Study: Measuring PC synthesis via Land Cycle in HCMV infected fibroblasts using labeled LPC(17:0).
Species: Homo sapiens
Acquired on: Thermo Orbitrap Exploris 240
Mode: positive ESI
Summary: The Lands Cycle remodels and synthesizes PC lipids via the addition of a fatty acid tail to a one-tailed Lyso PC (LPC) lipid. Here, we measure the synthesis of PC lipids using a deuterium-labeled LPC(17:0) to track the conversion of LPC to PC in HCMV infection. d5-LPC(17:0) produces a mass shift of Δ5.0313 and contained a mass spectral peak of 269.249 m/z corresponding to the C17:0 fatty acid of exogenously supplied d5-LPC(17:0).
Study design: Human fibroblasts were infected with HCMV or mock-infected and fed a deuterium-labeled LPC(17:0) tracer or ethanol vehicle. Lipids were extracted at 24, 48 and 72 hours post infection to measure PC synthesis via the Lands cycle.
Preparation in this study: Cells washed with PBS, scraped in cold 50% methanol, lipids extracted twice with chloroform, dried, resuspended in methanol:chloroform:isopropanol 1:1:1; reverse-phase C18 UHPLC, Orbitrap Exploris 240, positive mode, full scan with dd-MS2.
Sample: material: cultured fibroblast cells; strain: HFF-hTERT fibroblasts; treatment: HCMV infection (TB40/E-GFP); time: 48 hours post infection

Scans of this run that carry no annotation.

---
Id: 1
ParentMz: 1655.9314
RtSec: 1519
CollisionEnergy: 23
mz_array: [1075.127, 1045.382, 196.555, 168.824, 736.379, 288.080, 253.403, 507.116, 333.667, 367.749, 752.272, 416.736]
intensity_array: [1000, 995, 987, 981, 968, 959, 944, 925, 924, 920, 913, 881]

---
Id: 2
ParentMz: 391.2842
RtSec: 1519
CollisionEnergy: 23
mz_array: [332.087, 155.905, 110.867, 204.784, 90.911]
intensity_array: [1000, 974, 973, 962, 877]

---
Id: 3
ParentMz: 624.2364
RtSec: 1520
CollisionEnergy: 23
mz_array: [295.103, 290.721, 449.753, 126.933, 239.095, 124.149]
intensity_array: [1000, 781, 720, 647, 639, 601]

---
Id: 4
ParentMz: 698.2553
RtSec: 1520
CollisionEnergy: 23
mz_array: [295.103, 221.085, 369.122, 239.095, 80.948, 506.799, 551.488, 124.012, 95.988]
intensity_array: [1000, 871, 835, 686, 497, 440, 428, 427, 413]

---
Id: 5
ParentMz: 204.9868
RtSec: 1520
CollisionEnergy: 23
mz_array: [204.987, 88.978, 100.122, 80.869, 96.057, 115.023]
intensity_array: [1000, 129, 98, 88, 86, 82]

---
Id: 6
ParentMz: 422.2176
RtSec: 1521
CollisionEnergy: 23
mz_array: [202.066, 62.917, 238.274, 318.295, 64.065]
intensity_array: [1000, 563, 477, 440, 432]

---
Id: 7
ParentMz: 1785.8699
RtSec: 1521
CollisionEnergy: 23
mz_array: [1661.061, 1164.283, 478.295, 549.809, 187.005, 360.443, 277.083, 470.135, 284.290]
intensity_array: [1000, 886, 818, 807, 791, 770, 761, 748, 692]

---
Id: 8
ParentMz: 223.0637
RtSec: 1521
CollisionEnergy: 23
mz_array: [223.064, 85.065, 56.054, 140.926, 121.094, 59.020]
intensity_array: [1000, 122, 116, 110, 109, 106]

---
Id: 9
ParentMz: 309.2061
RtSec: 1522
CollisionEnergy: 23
mz_array: [161.828, 264.103, 103.001, 216.963]
intensity_array: [1000, 916, 889, 852]

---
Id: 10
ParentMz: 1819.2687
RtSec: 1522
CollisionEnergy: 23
mz_array: [391.310, 929.448, 582.061, 592.112]
intensity_array: [1000, 986, 978, 944]

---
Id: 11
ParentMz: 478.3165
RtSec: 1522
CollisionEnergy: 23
mz_array: [412.787, 62.889, 439.892, 57.002, 213.265, 453.132, 76.009]
intensity_array: [1000, 823, 820, 812, 790, 769, 724]

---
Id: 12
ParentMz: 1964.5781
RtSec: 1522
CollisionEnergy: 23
mz_array: [1487.008, 208.511, 756.194, 246.870, 388.066, 991.296, 984.982, 1432.098, 219.586, 1198.925, 1085.670, 471.355]
intensity_array: [1000, 972, 941, 910, 902, 900, 870, 868, 846, 834, 818, 782]

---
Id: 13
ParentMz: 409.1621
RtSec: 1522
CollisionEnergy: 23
mz_array: [409.162, 111.876, 57.027, 60.000, 385.781, 55.016, 346.380, 363.790, 250.296, 243.227, 66.913]
intensity_array: [1000, 306, 300, 284, 256, 247, 244, 239, 239, 234, 212]

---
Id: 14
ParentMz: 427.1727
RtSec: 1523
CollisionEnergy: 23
mz_array: [427.173, 103.286, 80.766, 86.392, 86.859, 124.327, 66.739, 56.675, 70.881, 110.423, 57.146, 55.324]
intensity_array: [1000, 181, 177, 177, 173, 172, 170, 167, 163, 160, 155, 151]

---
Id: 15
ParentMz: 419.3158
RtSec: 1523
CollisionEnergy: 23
mz_array: [202.066, 261.063, 118.077, 194.967, 120.956, 226.171, 61.002, 185.947]
intensity_array: [1000, 511, 494, 473, 467, 464, 438, 414]

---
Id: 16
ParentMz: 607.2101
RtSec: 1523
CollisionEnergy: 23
mz_array: [222.930, 563.160, 282.207, 149.066]
intensity_array: [1000, 903, 834, 822]

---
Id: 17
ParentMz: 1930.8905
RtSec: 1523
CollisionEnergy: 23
mz_array: [520.656, 357.205, 337.411]
intensity_array: [1000, 974, 932]

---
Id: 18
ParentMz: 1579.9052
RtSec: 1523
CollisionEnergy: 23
mz_array: [202.066, 1164.405, 1134.776, 290.992, 933.213, 753.354, 1070.732, 173.461, 338.019, 155.213]
intensity_array: [1000, 629, 585, 584, 583, 579, 566, 565, 540, 507]

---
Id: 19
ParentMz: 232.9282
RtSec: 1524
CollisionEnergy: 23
mz_array: [88.978, 162.176, 88.053, 60.950, 69.055]
intensity_array: [1000, 990, 914, 866, 843]

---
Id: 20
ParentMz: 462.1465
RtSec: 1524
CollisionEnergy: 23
mz_array: [83.741, 60.889, 110.579, 144.013, 178.069, 78.249]
intensity_array: [1000, 937, 875, 851, 833, 770]

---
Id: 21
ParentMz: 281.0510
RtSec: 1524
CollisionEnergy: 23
mz_array: [281.051, 83.036, 64.006, 143.904]
intensity_array: [1000, 373, 320, 318]

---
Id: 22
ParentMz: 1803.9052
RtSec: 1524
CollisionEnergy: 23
mz_array: [313.728, 960.770, 205.773]
intensity_array: [1000, 806, 626]

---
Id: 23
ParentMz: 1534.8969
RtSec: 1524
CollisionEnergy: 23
mz_array: [202.066, 1356.178, 363.709, 1351.043, 206.069, 586.740, 1454.105, 176.754, 260.320, 322.432, 499.212, 243.255, 744.372, 343.564, 340.270, 224.116, 205.256, 163.782, 448.052, 237.996, 154.478]
intensity_array: [1000, 775, 664, 642, 622, 612, 607, 598, 585, 573, 569, 563, 562, 562, 558, 553, 550, 548, 544, 521, 502]

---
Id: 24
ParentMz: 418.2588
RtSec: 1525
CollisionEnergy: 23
mz_array: [74.041, 206.254, 257.232, 68.755, 340.499, 165.554, 177.354]
intensity_array: [1000, 943, 926, 826, 823, 817, 809]

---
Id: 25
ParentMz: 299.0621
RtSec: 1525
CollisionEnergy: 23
mz_array: [299.062, 78.269, 84.839, 169.597, 58.870, 113.494, 76.678, 120.300]
intensity_array: [1000, 470, 423, 401, 384, 382, 382, 381]

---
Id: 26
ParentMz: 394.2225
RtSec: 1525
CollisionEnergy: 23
mz_array: [202.066, 88.978, 234.232, 238.825, 62.893]
intensity_array: [1000, 531, 509, 503, 467]

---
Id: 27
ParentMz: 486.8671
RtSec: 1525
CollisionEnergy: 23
mz_array: [202.066, 84.040, 95.865, 64.931]
intensity_array: [1000, 517, 502, 492]

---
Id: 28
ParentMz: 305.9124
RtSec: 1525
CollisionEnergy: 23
mz_array: [69.889, 184.230, 139.067, 82.944]
intensity_array: [1000, 977, 925, 899]

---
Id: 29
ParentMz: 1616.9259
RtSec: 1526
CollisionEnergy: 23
mz_array: [1070.666, 714.918, 163.759, 544.847, 1145.872, 591.023, 270.510]
intensity_array: [1000, 885, 843, 824, 821, 786, 761]

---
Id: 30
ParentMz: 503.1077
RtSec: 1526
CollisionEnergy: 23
mz_array: [299.062, 415.036, 167.055, 281.052, 156.012, 111.081]
intensity_array: [1000, 713, 419, 296, 207, 183]
